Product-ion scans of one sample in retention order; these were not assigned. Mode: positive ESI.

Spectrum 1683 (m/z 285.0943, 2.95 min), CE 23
285.094 100
268.093 2
267.122 9
191.084 1

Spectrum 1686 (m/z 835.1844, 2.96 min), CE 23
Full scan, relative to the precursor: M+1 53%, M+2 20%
835.184 100

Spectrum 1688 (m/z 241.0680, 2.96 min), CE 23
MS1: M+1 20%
241.068 100
144.168 39
82.905 37
62.052 52
58.070 45

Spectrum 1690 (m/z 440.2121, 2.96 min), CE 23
440.212 100
347.271 4
311.129 57
257.925 4
104.107 5

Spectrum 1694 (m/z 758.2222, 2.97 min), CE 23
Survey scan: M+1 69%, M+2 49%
503.108 55
429.089 57
415.036 33
359.029 31
355.071 35
341.019 13
299.062 100
295.104 8
281.051 31
239.096 13
225.043 10
221.085 13
202.089 8
167.056 7

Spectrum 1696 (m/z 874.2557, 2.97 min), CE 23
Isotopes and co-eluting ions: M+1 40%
857.227 100
813.203 6
621.394 5
599.117 16
385.092 6
202.089 8
193.050 12
139.989 4

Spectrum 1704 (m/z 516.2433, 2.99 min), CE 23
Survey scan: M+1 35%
516.243 100

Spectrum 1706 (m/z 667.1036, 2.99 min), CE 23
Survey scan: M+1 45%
664.058 6
599.115 100
552.756 6
551.083 6
360.377 6
348.354 6
256.969 6
236.134 6
202.089 12
150.828 7
111.966 6
90.977 22
76.012 7
74.992 6

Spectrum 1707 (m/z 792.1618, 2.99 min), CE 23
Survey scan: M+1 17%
792.161 100
214.917 1
202.066 1
175.133 1
117.091 2

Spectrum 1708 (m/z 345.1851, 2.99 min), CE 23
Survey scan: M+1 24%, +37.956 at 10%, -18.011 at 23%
208.970 76
206.076 65
187.112 100
134.847 74

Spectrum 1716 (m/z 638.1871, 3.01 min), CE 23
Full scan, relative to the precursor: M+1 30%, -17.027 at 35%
633.770 8
633.168 7
621.158 100
584.775 7
365.862 10
247.802 8
208.095 9
165.171 8
143.045 8

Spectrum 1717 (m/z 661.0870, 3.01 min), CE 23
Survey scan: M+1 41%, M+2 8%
661.086 100
633.086 1
462.154 1
344.910 1
264.054 1
234.076 1
173.059 1
133.086 2
120.010 1
89.060 2
82.945 1

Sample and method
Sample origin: Homo sapiens
Acquired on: Thermo Orbitrap Exploris 240
Material: cultured fibroblast cells
Strain: HFF-hTERT fibroblasts
Time: 48 hours post infection
Treatment: mock infection
Sample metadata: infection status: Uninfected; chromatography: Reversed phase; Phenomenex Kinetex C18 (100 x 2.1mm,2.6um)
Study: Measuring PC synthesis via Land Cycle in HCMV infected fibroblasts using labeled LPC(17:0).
